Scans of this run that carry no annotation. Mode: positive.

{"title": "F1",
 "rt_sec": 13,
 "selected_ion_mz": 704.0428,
 "mz": [644.0113,645.0114,214.9181,602.0139],
 "h": [100.0,19.4,7.4,5.3]}

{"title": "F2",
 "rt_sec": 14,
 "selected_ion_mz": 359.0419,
 "mz": [359.0436,269.0469,96.9215,199.9890,204.0234,301.0320,112.8941,222.8734,114.8922,315.0511,164.0308,287.0663,217.0526,120.0066],
 "h": [100.0,16.7,11.7,8.0,7.0,5.2,4.5,3.5,3.4,3.1,3.0,2.9,2.6,2.4]}

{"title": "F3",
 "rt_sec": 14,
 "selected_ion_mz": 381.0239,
 "mz": [203.0501,381.0262,80.9488,323.0155,206.8935,164.9311,204.0544,254.8253,198.8625,199.9874,320.7850,256.8225,196.8607,276.9073],
 "h": [100.0,72.8,30.3,17.6,14.7,12.5,12.0,11.5,10.8,10.0,10.0,8.6,8.2,8.2]}

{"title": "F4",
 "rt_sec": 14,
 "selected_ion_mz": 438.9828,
 "mz": [403.0072,404.0099,381.0232,206.8947,396.9983,256.8239,254.8232,198.8606,80.9495,138.9047,207.0138,266.8428,96.9215,258.8267],
 "h": [100.0,21.0,20.4,10.3,8.9,8.5,6.9,6.9,6.8,5.0,4.9,4.3,4.2,4.2]}

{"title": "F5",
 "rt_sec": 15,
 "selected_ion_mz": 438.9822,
 "mz": [403.0093,381.0237,404.0071,80.9480,256.8210,196.8625,164.9276,398.9966,261.0124,261.0399,222.8836,208.8903],
 "h": [100.0,20.3,15.5,12.8,11.7,8.1,7.1,6.8,5.6,5.5,5.0,4.3]}

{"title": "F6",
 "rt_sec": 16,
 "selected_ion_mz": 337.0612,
 "mz": [337.0620,279.0559,204.0238,233.0503,203.0779,247.0631,146.0182,162.0492,293.0727,261.0428,132.0035,138.0517,280.0587,175.0454],
 "h": [100.0,11.0,10.3,3.8,3.1,2.8,2.2,1.9,1.8,1.6,1.6,1.5,1.4,1.4]}

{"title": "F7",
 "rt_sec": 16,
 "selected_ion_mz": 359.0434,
 "mz": [359.0441,269.0473,204.0239,301.0379,199.9901,255.0287,315.0556,257.0439,178.0639,241.0153,175.0454,132.0001,191.0422,134.0208],
 "h": [100.0,17.2,5.3,4.6,3.7,2.1,1.9,1.9,1.8,1.3,1.3,1.2,1.2,1.2]}

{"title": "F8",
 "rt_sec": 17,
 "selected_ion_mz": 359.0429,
 "mz": [359.0429,269.0475,301.0380,287.0584,199.9894,178.0099,271.0648,204.0206,270.0500,315.0480,123.8410,261.9028,278.1081,255.0288],
 "h": [100.0,17.0,8.9,5.2,3.5,2.8,2.6,2.4,2.3,2.0,1.6,1.3,1.3,1.2]}

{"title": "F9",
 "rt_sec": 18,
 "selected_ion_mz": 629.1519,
 "mz": [337.0605,315.0776,338.0649,629.1574],
 "h": [100.0,11.5,10.5,5.3]}

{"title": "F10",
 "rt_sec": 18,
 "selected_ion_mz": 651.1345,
 "mz": [315.0788,359.0418,651.1328,316.0815,360.0457,403.0059],
 "h": [100.0,67.4,37.7,11.5,7.4,5.0]}

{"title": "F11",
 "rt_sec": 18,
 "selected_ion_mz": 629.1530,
 "mz": [337.0605,338.0634,315.0779,629.1533],
 "h": [100.0,13.0,12.2,9.1]}

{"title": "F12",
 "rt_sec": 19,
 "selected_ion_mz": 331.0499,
 "mz": [331.0500,287.0500,243.0672,269.0448,305.0615,225.0513,211.0706,120.0100,135.0015,199.2199,169.9700,158.0140,80.9496,195.0433],
 "h": [100.0,26.5,24.9,17.7,16.3,14.5,9.4,7.2,6.9,6.5,6.2,6.1,5.7,5.7]}

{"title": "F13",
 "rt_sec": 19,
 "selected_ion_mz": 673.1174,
 "mz": [673.1144,315.0778,337.0614,381.0232,338.0602,316.0763,454.9484,295.0173,376.0256,169.0600,501.9799,632.0366,155.0403,671.0917],
 "h": [100.0,57.3,38.6,18.6,11.6,6.0,5.1,3.3,3.2,3.0,3.0,3.0,2.9,2.9]}

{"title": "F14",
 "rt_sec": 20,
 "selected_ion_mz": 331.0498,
 "mz": [331.0520,305.0635,287.0549,306.0733,261.0741,288.0562,195.0429,199.0754,109.9893,225.0500,269.0436,270.0484,168.0346,251.0299],
 "h": [100.0,13.3,11.0,6.0,5.6,5.1,4.4,4.1,3.7,3.3,3.3,3.1,3.0,3.0]}

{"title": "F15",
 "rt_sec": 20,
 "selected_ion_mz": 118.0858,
 "mz": [118.0855,118.0624,117.0723,117.9083],
 "h": [100.0,13.0,3.9,3.3]}

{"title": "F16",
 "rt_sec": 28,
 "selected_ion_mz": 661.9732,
 "mz": [659.9857,622.0314,315.0811,316.0957,661.9709,316.0731,357.0291,371.0393,375.0141,203.0493,354.0197,471.0490,164.9278,505.0189],
 "h": [100.0,46.2,38.3,12.0,11.0,9.7,9.7,9.4,9.2,8.9,8.7,8.7,6.9,6.6]}

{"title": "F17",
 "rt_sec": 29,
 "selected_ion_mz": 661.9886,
 "mz": [659.9897,315.0753,622.0291,661.9829,418.9008,474.0346,169.0955,367.9686,600.3785,359.0487,615.0566,211.0711,504.7807,514.7861],
 "h": [100.0,36.1,32.3,16.3,15.0,13.6,12.2,11.6,10.2,9.5,9.5,9.2,9.2,9.2]}

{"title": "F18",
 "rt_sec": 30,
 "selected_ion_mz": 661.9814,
 "mz": [659.9833,622.0233,438.8911,365.1367,316.9431,214.9949,315.0752,391.0096,245.9342,488.6917,77.0084,257.1457,478.4164,554.0783],
 "h": [100.0,27.6,13.3,13.0,12.6,12.3,11.6,9.6,8.5,8.5,7.2,7.2,6.5,6.1]}

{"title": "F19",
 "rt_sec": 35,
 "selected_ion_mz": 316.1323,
 "mz": [203.0521,257.0734,316.1314,238.2244,299.0433,194.9550,104.9906,180.8909,258.0921,196.0935,182.0391,143.0273,198.9965,271.0494],
 "h": [100.0,73.7,65.5,63.9,62.3,60.6,57.4,57.4,54.1,52.5,47.5,41.0,34.4,34.4]}

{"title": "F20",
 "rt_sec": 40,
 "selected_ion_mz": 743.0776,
 "mz": [644.0117,471.0057,661.2783,585.9149,521.9991,454.9595,664.0359,644.9187,591.8160,682.7932,564.4197,586.9968,161.0161,660.8170],
 "h": [100.0,17.5,17.5,14.4,13.7,11.7,11.3,11.0,10.3,10.0,9.3,9.3,8.9,8.2]}

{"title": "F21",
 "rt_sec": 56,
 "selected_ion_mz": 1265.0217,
 "mz": [644.0138,645.0030,158.9682,858.8241,862.7306,172.9875,178.8277,1066.1951,302.9385,646.0583,890.2725,884.8018],
 "h": [100.0,12.2,11.6,10.3,10.3,9.3,8.7,7.4,6.1,5.8,5.8,5.1]}

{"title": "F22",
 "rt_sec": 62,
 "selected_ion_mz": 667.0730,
 "mz": [622.0314,623.0312,621.6373,394.9015,568.9827,468.9173,134.9969,532.4145,406.8504,455.9870,621.9533,560.8625,250.9969,397.0275],
 "h": [100.0,21.2,11.5,11.2,10.7,7.6,7.3,7.3,7.0,6.8,6.5,6.3,5.2,5.2]}

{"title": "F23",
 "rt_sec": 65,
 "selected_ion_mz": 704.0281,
 "mz": [644.0148,645.0170,584.9417],
 "h": [100.0,18.0,4.1]}

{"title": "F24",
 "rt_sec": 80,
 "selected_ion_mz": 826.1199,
 "mz": [622.0292,205.0982,188.0690,623.0502,644.0164,624.0237,647.8225,762.9369,612.6406,540.0024,683.9713,820.9307,202.0462,722.6855],
 "h": [100.0,17.3,15.4,13.7,9.2,6.8,6.6,5.3,4.9,4.6,4.5,4.2,4.1,4.1]}

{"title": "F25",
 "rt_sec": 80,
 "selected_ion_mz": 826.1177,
 "mz": [622.0267,205.0953,188.0677,623.0264,206.0985,159.0889,204.9717,622.3196],
 "h": [100.0,39.3,25.7,19.7,7.5,4.7,4.3,4.0]}

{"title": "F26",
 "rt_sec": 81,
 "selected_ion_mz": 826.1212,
 "mz": [622.0272,205.0960,623.0406,188.0716,644.0164,206.0968,469.0624,118.0655,290.9248,314.0013,667.2772,206.0695,491.0044,765.0745],
 "h": [100.0,27.5,13.2,11.0,8.5,7.5,5.5,4.9,4.8,4.6,4.6,4.5,4.4,4.4]}

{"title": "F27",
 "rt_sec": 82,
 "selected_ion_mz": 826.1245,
 "mz": [622.0280,205.0962,623.0289,206.0998,188.0720],
 "h": [100.0,24.8,12.5,7.8,7.6]}

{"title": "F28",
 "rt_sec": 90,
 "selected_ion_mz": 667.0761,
 "mz": [622.0262,455.9813,487.0176,396.8694,471.0431,80.9348,210.9798,548.9268,271.9403,400.0796,527.0797,534.9035,644.0065,384.9783],
 "h": [100.0,11.2,10.3,9.8,9.2,8.9,8.4,7.8,7.5,7.3,7.3,6.1,5.3,5.0]}

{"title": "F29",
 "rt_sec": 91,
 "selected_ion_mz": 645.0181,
 "mz": [645.0103,257.9774,444.9001,496.8343,334.9825,437.9795,511.9528,462.8572,468.8709,368.9846,452.0224,619.9210,395.9509,571.3831],
 "h": [100.0,18.7,18.7,14.8,13.9,13.5,13.0,12.2,12.2,11.3,11.3,11.3,10.0,10.0]}

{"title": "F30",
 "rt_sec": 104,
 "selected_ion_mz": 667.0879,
 "mz": [622.0258,623.0336,455.3226,322.9338,621.9622,467.0874,175.0318,500.8757,338.9942,302.9070,433.0756,249.9326,621.0170,327.0106],
 "h": [100.0,11.4,10.1,9.0,9.0,8.5,8.2,7.4,7.2,6.9,6.9,6.6,6.6,6.4]}

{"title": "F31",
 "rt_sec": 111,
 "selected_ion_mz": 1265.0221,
 "mz": [644.0107,645.0186,162.0472,132.9888,527.7517,1031.0878,644.9558,1089.8632,643.7457,1111.7095,1262.9503,1210.8362,1137.7794],
 "h": [100.0,20.9,15.5,13.6,13.6,12.0,10.1,8.9,7.0,6.6,6.6,6.3,5.4]}

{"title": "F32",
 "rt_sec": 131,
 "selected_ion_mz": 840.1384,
 "mz": [644.0127,683.8776,712.8524,802.8150,645.0029,644.1097,687.7780,753.8428,682.7167,749.3328,262.9160,691.2863,651.0536,794.7417],
 "h": [100.0,14.1,14.1,13.5,12.9,12.6,11.7,11.4,11.1,11.1,10.5,9.8,9.5,8.6]}

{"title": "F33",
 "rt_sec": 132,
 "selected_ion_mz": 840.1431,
 "mz": [644.0120,645.0066,158.9632,774.6552,226.9427,718.8008,736.6778,742.7808,132.9862,721.0568,424.1131,792.6499,294.9402,410.9824],
 "h": [100.0,24.0,13.1,10.7,9.3,9.3,9.1,9.1,8.8,8.8,8.3,8.3,7.2,6.9]}

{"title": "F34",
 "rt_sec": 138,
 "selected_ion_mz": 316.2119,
 "mz": [316.2088,102.0914,134.9666,170.0154,260.1579,232.9832,207.1494,284.1247,214.9158,276.9705,213.0040],
 "h": [100.0,16.5,14.1,11.7,11.7,11.3,11.0,11.0,9.6,7.9,5.5]}

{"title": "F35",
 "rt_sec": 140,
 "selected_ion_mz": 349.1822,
 "mz": [349.1829,226.9707,281.0014,232.9821,301.9343,309.0002,137.0071,114.1025,269.0368,268.0042,329.1035,179.9704,175.0360,220.9312],
 "h": [100.0,14.1,8.7,5.5,5.4,5.4,5.1,4.4,4.4,4.3,3.8,3.6,3.5,2.8]}

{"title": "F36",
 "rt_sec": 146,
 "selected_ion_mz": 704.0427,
 "mz": [644.0140,645.0154,646.0056,658.6871,157.1046,224.8952,541.9984,588.7700,698.8567,313.0294,657.6335,600.6724],
 "h": [100.0,21.1,10.3,7.8,5.2,4.8,4.8,4.7,4.7,4.5,4.4,4.2]}

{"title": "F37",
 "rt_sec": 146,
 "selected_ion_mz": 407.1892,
 "mz": [407.1879,350.1941,288.1920,175.0692,238.1292,278.1484,275.1068,300.8429,313.9411,277.1380,172.9956,310.9091,271.1633,384.8953],
 "h": [100.0,13.3,13.0,11.3,10.5,9.0,8.8,8.5,8.5,8.0,7.8,7.5,6.8,6.3]}

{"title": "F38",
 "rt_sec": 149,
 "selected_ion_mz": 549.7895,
 "mz": [549.7873,110.0692,296.1497,324.1462,175.1183,201.1222,488.3170,325.1470,159.0889,540.7802,412.7338,435.1751,376.1629,465.9421],
 "h": [100.0,13.1,7.6,7.5,3.5,2.9,2.7,2.6,2.5,2.4,2.1,2.1,2.0,2.0]}

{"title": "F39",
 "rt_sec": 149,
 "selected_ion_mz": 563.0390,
 "mz": [293.0133,271.0283,294.0097,560.7708,528.6100,329.1598,388.1609,185.0427,295.0140,293.1406,519.9482,552.2683,215.1385,492.4750],
 "h": [100.0,14.0,13.6,9.8,9.6,7.9,7.5,6.5,6.5,6.3,6.3,6.3,6.1,6.1]}

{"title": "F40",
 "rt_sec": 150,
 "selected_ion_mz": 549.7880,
 "mz": [549.7875,110.0705,296.1490,324.1425,345.0038,270.1035,111.0735,485.9291,216.1070,460.0240,402.9612,431.1767,170.0546,469.9553],
 "h": [100.0,17.8,15.0,8.8,5.5,5.1,4.9,4.0,3.9,3.8,3.7,3.7,3.5,3.5]}

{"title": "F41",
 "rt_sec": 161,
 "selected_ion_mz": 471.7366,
 "mz": [86.0960,132.1008,324.1447,435.1757,173.1242,296.1447,341.1443,110.0712,87.1000,325.1507,290.2434,130.0657,387.0180,392.6922],
 "h": [100.0,77.1,26.8,18.4,16.6,15.8,15.6,13.5,10.5,10.3,8.7,8.6,8.4,8.2]}

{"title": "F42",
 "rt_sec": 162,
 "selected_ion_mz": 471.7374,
 "mz": [86.0971,132.1000,324.1403,406.6892,296.1510,175.1333,201.1161,360.0632,412.4721,110.0745,460.1633,130.0694,159.0909,424.4703],
 "h": [100.0,92.4,33.1,20.4,19.9,14.0,13.4,13.2,11.8,11.2,10.9,10.6,10.4,10.1]}

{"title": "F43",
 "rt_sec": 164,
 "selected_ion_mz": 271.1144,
 "mz": [271.1125,252.7271,205.0765,168.9290],
 "h": [100.0,8.7,8.1,6.8]}

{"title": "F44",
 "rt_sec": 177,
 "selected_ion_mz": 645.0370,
 "mz": [536.2171,607.2936,483.0854,486.1408,516.7630,557.7310,643.3270,374.9097,529.9352,455.8328,322.9275,301.0121,496.7335,542.8672],
 "h": [100.0,90.2,82.9,82.9,82.9,82.9,73.2,68.3,68.3,65.9,56.1,53.6,51.2,51.2]}

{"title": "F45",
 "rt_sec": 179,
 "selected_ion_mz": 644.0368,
 "mz": [353.9428,524.1636,607.1350,226.9363,505.1213,227.9070,120.0777,600.9354,368.8412,447.1600,584.1584,621.1044,376.8982,510.9565],
 "h": [100.0,76.8,62.5,60.7,60.7,58.9,57.1,51.8,46.4,46.4,46.4,46.4,42.8,42.8]}

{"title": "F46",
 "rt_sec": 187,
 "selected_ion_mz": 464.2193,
 "mz": [464.2187,297.1211,298.1272,419.8318,364.9485,209.1072,178.0937,139.0776,317.1533,397.0158,271.1314,396.9698,134.0957,230.1275],
 "h": [100.0,18.2,7.9,7.8,6.4,5.6,5.1,5.0,5.0,4.8,4.4,4.4,4.2,4.2]}

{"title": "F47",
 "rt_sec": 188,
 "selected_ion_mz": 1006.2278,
 "mz": [644.0106,646.0204,533.7244,643.9499,498.7265,231.1280,645.0408,391.2802,721.8565,908.0942,644.9648,175.0340,204.0909,943.9435],
 "h": [100.0,21.7,11.5,10.5,9.9,9.4,9.4,9.2,9.2,8.9,8.6,8.4,8.4,8.4]}

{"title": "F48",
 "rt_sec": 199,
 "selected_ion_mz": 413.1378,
 "mz": [142.9382,122.9860,311.1181,90.9739,144.9324,270.1190,209.9732,311.9381,274.9620,353.1329,306.8472],
 "h": [100.0,11.0,9.7,8.6,7.0,6.8,6.5,6.5,5.7,5.7,5.2]}

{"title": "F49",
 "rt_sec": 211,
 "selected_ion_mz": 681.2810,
 "mz": [429.1657,299.1363,300.1411,631.2318,279.8857,477.7389,576.7590,301.8394,430.1748,325.1238,531.2221,650.2651,570.8517,378.6761],
 "h": [100.0,44.7,27.7,17.6,15.8,15.5,15.5,15.2,15.2,14.3,14.3,14.3,13.1,12.5]}

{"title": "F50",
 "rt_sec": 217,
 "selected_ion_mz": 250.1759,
 "mz": [250.1775,190.8491,196.9367,191.0177,240.0067],
 "h": [100.0,8.6,7.3,6.9,4.7]}

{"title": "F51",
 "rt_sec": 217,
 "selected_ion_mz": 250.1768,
 "mz": [250.1767,82.9451,80.9482,83.0219,189.0961,205.0359,192.8422],
 "h": [100.0,8.4,5.0,4.4,4.1,3.1,2.6]}

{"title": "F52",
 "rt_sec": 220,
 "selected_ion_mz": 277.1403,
 "mz": [277.1428,275.2728,80.9493,159.0232,273.9468,257.2561],
 "h": [100.0,9.8,9.3,5.9,5.9,4.9]}

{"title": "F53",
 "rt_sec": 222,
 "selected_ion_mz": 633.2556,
 "mz": [633.2560,299.1388,427.1553,300.1455,429.1660,301.1153,205.0980,271.1043,315.1327,327.1384,624.6876,387.6935,428.1526,219.1080],
 "h": [100.0,42.7,12.4,10.5,9.1,8.2,6.3,5.5,5.5,5.5,5.5,5.1,5.1,4.4]}

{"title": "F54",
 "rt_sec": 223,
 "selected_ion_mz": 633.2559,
 "mz": [633.2567,299.1343,300.1399,239.1138,430.1589,615.2388,213.1363,442.3383,227.1133,458.8128,517.0936,172.0973,328.1371,172.0692],
 "h": [100.0,44.8,27.4,14.3,12.2,11.2,10.8,9.6,9.3,8.9,8.9,8.1,8.1,7.9]}

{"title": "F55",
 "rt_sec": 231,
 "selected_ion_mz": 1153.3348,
 "mz": [288.1562,416.2151,1151.0568,1151.3373,120.0801,1151.3844,147.0773,130.0466,702.3389,248.1207,1150.9619,187.1077,311.1778,1151.2146],
 "h": [100.0,75.4,61.8,57.4,56.8,47.5,37.2,32.3,31.2,28.7,27.9,27.6,25.7,25.7]}

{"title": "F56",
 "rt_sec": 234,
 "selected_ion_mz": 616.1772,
 "mz": [616.1774,557.1645,498.1454,558.1660,614.1801,413.9702,331.9497,468.3024,227.9251,558.0255,611.6055,559.1664,247.9996,270.9226],
 "h": [100.0,21.3,14.3,8.0,6.6,4.3,4.1,2.9,2.7,2.7,2.5,2.4,2.3,2.3]}

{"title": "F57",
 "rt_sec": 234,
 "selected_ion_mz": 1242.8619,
 "mz": [416.2129,147.0745,417.2143,1241.2135,288.1585,1201.8129,702.3383,1241.3214,290.1678,1240.2012,1236.9731,1195.4619,248.1263,1227.9429],
 "h": [100.0,50.3,41.3,29.5,28.9,28.7,28.4,28.1,23.3,23.0,22.8,21.9,21.6,21.6]}

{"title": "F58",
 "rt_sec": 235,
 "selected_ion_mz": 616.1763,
 "mz": [616.1783,557.1643,498.1522,614.1799,558.1637,559.1679,496.1549,269.9355,540.0141,499.1491,455.9828],
 "h": [100.0,17.2,7.6,6.3,6.0,2.0,1.6,1.2,1.0,0.9,0.8]}

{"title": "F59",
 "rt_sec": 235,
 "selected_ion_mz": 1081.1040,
 "mz": [416.2142,270.1433,120.0796,136.0744,289.1545,199.1047,1020.5583,455.2188,86.0961,1079.1598,130.0479,169.0935,129.1011,1076.6179],
 "h": [100.0,53.0,49.3,47.7,34.1,32.1,31.4,28.1,25.8,24.5,23.5,22.9,22.2,21.9]}

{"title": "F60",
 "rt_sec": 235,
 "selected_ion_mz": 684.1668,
 "mz": [656.1707,657.1749,138.0638,521.1478,595.1531,639.1891,658.1745,466.8598,601.0157,481.4580,500.1583,555.8318,407.2139,463.6893],
 "h": [100.0,34.1,15.2,14.6,12.9,12.9,12.9,11.6,11.6,11.3,10.9,10.6,10.3,10.3]}

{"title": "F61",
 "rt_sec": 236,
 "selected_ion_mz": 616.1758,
 "mz": [616.1770,557.1633,498.1477,614.1804,558.1641,499.1547,559.1649,555.1677,540.0090,496.1506,500.1607],
 "h": [100.0,11.6,6.9,6.0,5.5,1.8,1.4,1.4,0.9,0.8,0.6]}

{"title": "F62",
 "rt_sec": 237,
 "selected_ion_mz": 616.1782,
 "mz": [616.1773,557.1638,614.1810,558.1663,498.1487,499.1518,559.1662,555.1676,497.1451,500.1485,543.1611,556.1611],
 "h": [100.0,14.4,7.1,5.1,4.9,2.3,1.2,1.2,1.1,1.0,1.0,0.6]}

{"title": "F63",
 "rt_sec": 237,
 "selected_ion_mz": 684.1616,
 "mz": [656.1730,657.1741,521.1387,594.1893,638.1660,650.3744,640.9011,598.8397,581.7443,346.1691,670.3089,535.1533,634.9928,337.0112],
 "h": [100.0,53.7,26.1,22.3,21.2,17.1,11.8,10.5,10.0,9.7,9.7,8.7,8.7,8.4]}

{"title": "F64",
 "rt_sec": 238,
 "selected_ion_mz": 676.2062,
 "mz": [616.1733,617.1828,618.1932,557.1564,616.0488,625.0911,551.2045,674.1443,190.9926,342.1859,595.1873,615.9873,674.3821,558.1520],
 "h": [100.0,64.8,28.7,14.7,12.0,10.8,9.0,8.8,8.3,7.4,7.4,7.4,7.4,7.2]}

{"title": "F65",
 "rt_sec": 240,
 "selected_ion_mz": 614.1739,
 "mz": [557.1636,558.1643,498.1514,555.1736,499.1525,611.2698,559.1713,602.4421,491.4604,502.9517,295.9504,311.2417,598.1627,279.9011],
 "h": [100.0,25.3,23.9,11.2,9.2,7.5,6.6,6.3,5.7,5.5,5.0,5.0,4.9,4.5]}

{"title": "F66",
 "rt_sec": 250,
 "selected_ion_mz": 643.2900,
 "mz": [643.2855,602.0939,176.9911,323.9985,294.1630,401.1027,562.0135,387.9242,572.8417,495.2357,474.9602,353.1907,550.9810,556.3059],
 "h": [100.0,77.8,72.2,68.5,66.7,64.8,64.8,61.1,61.1,59.3,55.6,53.7,53.7,50.0]}

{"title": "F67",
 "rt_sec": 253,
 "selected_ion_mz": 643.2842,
 "mz": [643.2853,283.0165,641.2595,463.2333,362.2842,625.2648,551.6010,481.2379,161.1337,464.2285,475.7451,461.2142,575.0148,578.0538],
 "h": [100.0,34.3,14.8,14.4,13.5,12.3,11.8,10.4,8.7,8.0,7.8,7.2,7.2,7.2]}

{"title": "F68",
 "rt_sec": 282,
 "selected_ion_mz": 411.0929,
 "mz": [411.0904,204.1147,388.8723,371.1534,142.9388,239.2401,288.9125,265.0349,326.9343,148.0603,157.0001,351.1783,383.2908,300.0418],
 "h": [100.0,12.1,11.8,11.3,11.1,10.3,9.6,9.4,7.9,7.1,7.1,7.1,6.2,5.7]}

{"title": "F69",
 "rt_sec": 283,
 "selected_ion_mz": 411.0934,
 "mz": [411.0945,136.0485,130.0455,235.0130,158.0705,234.9272,292.7936,227.9384,346.2411,119.0692,313.2671,210.9066,368.1366,345.1178],
 "h": [100.0,10.9,9.6,7.3,7.1,6.5,6.5,6.3,6.1,5.8,5.8,5.6,5.6,5.0]}

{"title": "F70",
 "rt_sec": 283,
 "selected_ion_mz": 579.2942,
 "mz": [301.1413,302.1522,486.8049,540.0445,297.1313,301.1920,160.0528,143.1091,303.1324,483.2469,155.0088,301.1009,446.9498,464.1363],
 "h": [100.0,23.2,11.6,10.7,9.5,9.2,8.5,8.3,8.3,7.8,7.6,7.6,7.6,7.6]}

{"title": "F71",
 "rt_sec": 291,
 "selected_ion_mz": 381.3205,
 "mz": [343.2230,321.2274,295.2125,90.9755,297.8586,80.9483,351.0764,379.3245,259.1975,335.1273,373.2125,353.2011,333.2737],
 "h": [100.0,94.3,54.9,49.3,45.1,42.3,40.8,39.4,36.6,35.2,33.8,32.4,23.9]}

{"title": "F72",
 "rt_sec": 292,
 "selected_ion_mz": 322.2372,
 "mz": [282.0021,125.1273,81.0689,194.8623,147.0032,320.2222,320.2520,262.1811,299.9246,274.8650,196.8684],
 "h": [100.0,76.0,73.9,73.9,67.4,58.7,58.7,56.5,56.5,54.3,34.8]}

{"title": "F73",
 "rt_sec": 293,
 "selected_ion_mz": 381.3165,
 "mz": [155.0299,325.9011,364.3104,321.1933,343.2251,365.2872,363.3202,344.2243,365.4521,315.1792,342.8571,131.9774,320.8418,347.2849],
 "h": [100.0,93.1,79.1,76.8,74.4,74.4,72.1,67.4,67.4,62.8,62.8,51.2,51.2,39.5]}

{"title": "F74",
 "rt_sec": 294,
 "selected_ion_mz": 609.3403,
 "mz": [609.3370,281.2474,326.8477,125.0976,482.7635,511.2039,134.9997,308.8511,588.5101,236.8530,491.0640,319.2105,548.9312,607.3013],
 "h": [100.0,10.5,9.8,9.6,8.3,7.8,7.6,7.6,7.6,7.4,7.2,6.7,6.7,6.7]}

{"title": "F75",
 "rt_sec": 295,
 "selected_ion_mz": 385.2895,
 "mz": [385.2919,383.3339,258.9097,324.3171,355.2159,196.8622,248.9108,367.2826,370.3777,130.9543,383.7793],
 "h": [100.0,11.7,10.6,10.3,7.4,7.2,7.0,6.2,6.2,5.8,4.6]}

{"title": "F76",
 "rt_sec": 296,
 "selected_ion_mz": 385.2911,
 "mz": [385.2934,345.2455,138.0607,161.1295,80.9456,257.9405,98.1057,342.2175,222.9070,297.2719,218.1277,369.1257],
 "h": [100.0,11.5,9.7,8.3,7.3,7.1,6.9,5.1,4.3,4.0,3.8,3.4]}

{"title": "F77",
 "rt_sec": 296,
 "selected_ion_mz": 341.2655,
 "mz": [341.2652,259.2056,80.9434,322.2765,325.2941,339.2428,136.9820,263.2165],
 "h": [100.0,5.8,5.6,5.0,4.8,3.8,3.7,3.4]}

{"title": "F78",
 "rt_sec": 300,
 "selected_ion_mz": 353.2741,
 "mz": [331.3046,313.2883,332.2975,165.0979,169.1382,293.2029,295.2755,113.1341,99.0628,113.0291,296.2792,132.0877,230.9953,350.3142],
 "h": [100.0,30.4,13.3,8.4,8.4,8.4,8.2,7.9,7.5,7.0,7.0,6.5,6.3,6.3]}

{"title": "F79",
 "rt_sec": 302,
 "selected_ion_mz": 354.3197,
 "mz": [331.3025,313.2924,332.3034,314.2918,147.0842,99.0627,95.0132,295.2890,288.9326,151.1169,350.3226,114.0821,96.0178,314.8952],
 "h": [100.0,37.0,22.3,17.7,16.7,13.2,11.9,10.8,10.0,9.3,9.3,9.1,8.9,8.2]}

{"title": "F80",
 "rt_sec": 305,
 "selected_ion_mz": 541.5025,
 "mz": [541.4999,289.2179,293.1713,539.3815,486.8921,505.2715,523.4930,114.0899,281.2397,344.2641,375.2310,378.2015,273.1761,521.3879],
 "h": [100.0,7.3,6.4,6.2,5.6,5.4,5.1,5.0,4.6,4.5,4.5,4.5,4.2,4.2]}

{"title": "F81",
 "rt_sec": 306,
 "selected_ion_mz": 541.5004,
 "mz": [541.5029,539.2444,154.0603,356.2838,539.3319,90.0529,502.3859,413.2015,523.4968,538.5329,158.9635,313.0772,506.3723,175.9657],
 "h": [100.0,15.1,13.9,11.5,11.5,10.3,10.3,9.7,9.7,9.7,9.4,9.1,8.8,8.2]}

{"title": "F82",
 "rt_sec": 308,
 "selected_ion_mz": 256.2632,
 "mz": [256.2595,175.9635,85.1035,103.0931,214.9680],
 "h": [100.0,7.1,6.4,5.5,5.1]}

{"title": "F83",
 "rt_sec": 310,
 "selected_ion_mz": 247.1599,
 "mz": [124.0858,221.1423,123.8634,206.1209,212.1429,194.1362,148.0844],
 "h": [100.0,28.3,8.1,7.3,6.2,5.6,4.2]}

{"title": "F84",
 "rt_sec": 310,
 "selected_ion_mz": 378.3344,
 "mz": [378.3336,120.9845,133.0899,331.2600,358.2712,252.1717,311.1849,376.2695,302.9655,317.2422],
 "h": [100.0,11.4,11.4,11.4,11.1,8.8,8.5,7.1,5.7,5.1]}

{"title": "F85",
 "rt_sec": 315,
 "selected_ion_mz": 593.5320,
 "mz": [593.5295,575.5269,576.5286,590.4507,325.2398,549.2951,463.3612,345.2392,178.1677,246.9267,212.1329,107.0830,288.7888,125.1299],
 "h": [100.0,28.0,16.4,12.0,10.0,9.8,9.1,8.5,8.3,8.1,7.7,7.5,7.3,7.1]}

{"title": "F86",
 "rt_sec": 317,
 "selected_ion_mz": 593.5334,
 "mz": [593.5338,575.5266,576.5270,577.5209,591.4289,245.2255,590.4208,251.1388,591.3893,194.0879,342.2528,533.7596,503.3308,577.4806],
 "h": [100.0,48.3,16.1,14.3,12.4,10.4,10.0,9.6,9.4,8.6,8.6,8.6,8.4,7.7]}

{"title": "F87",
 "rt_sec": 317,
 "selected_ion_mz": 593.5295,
 "mz": [593.5323,591.4112,575.5223,473.6796,503.2709,161.1338,507.0966,401.3266,473.8269,221.1067,175.1488,591.4648,573.4563,590.5932],
 "h": [100.0,11.3,10.6,10.4,9.5,9.3,9.3,9.0,9.0,8.8,8.6,8.6,8.3,8.3]}

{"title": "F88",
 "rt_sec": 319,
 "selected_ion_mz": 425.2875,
 "mz": [425.2855,153.0939,214.1797,281.8424,321.2396,387.2877,277.8442,281.1703,423.2975,346.3215,379.1587,323.9908,405.3196,303.8300],
 "h": [100.0,5.4,4.9,4.6,4.5,4.5,3.9,3.6,3.6,3.5,3.5,3.3,3.3,3.2]}

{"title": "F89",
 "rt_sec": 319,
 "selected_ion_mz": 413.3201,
 "mz": [413.3241,83.0213,82.9452,82.0248,168.0716,315.0886,104.0546,195.0659,396.2237,370.1192,208.0946,387.2587,353.2786,303.2599],
 "h": [100.0,12.0,6.8,5.8,5.7,5.7,5.5,5.4,5.0,4.9,4.7,4.6,3.8,3.6]}

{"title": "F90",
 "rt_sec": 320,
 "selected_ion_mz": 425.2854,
 "mz": [425.2906,405.3289,235.2423,365.1004,83.0848,315.1128,409.2843,209.1512,354.3414,380.2303,188.9408,287.2366,406.3402,193.1913],
 "h": [100.0,9.4,7.5,7.5,6.9,6.9,6.9,6.5,6.5,6.5,6.1,6.1,6.1,5.7]}

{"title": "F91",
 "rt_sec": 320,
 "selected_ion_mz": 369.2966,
 "mz": [369.2988,264.9963,91.0222,95.0155,156.9451,324.3273,359.2653,186.8971,312.3203,351.2319,250.0000,314.8308,296.2060],
 "h": [100.0,7.2,6.0,5.4,5.4,4.4,4.4,4.1,4.1,3.6,3.4,3.3,2.9]}

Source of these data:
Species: Homo sapiens
Acquired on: maXis
Study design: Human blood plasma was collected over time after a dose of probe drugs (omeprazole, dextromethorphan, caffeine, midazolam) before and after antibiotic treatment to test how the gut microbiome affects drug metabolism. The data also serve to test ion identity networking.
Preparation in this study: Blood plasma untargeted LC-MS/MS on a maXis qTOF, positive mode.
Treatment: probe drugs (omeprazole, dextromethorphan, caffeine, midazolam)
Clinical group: before antibiotics
Material: blood plasma
Time: 005 min after dosing
Method: LC-MS/MS positive mode maXis
Project: INN - Drug Metabolism Blood
Accession: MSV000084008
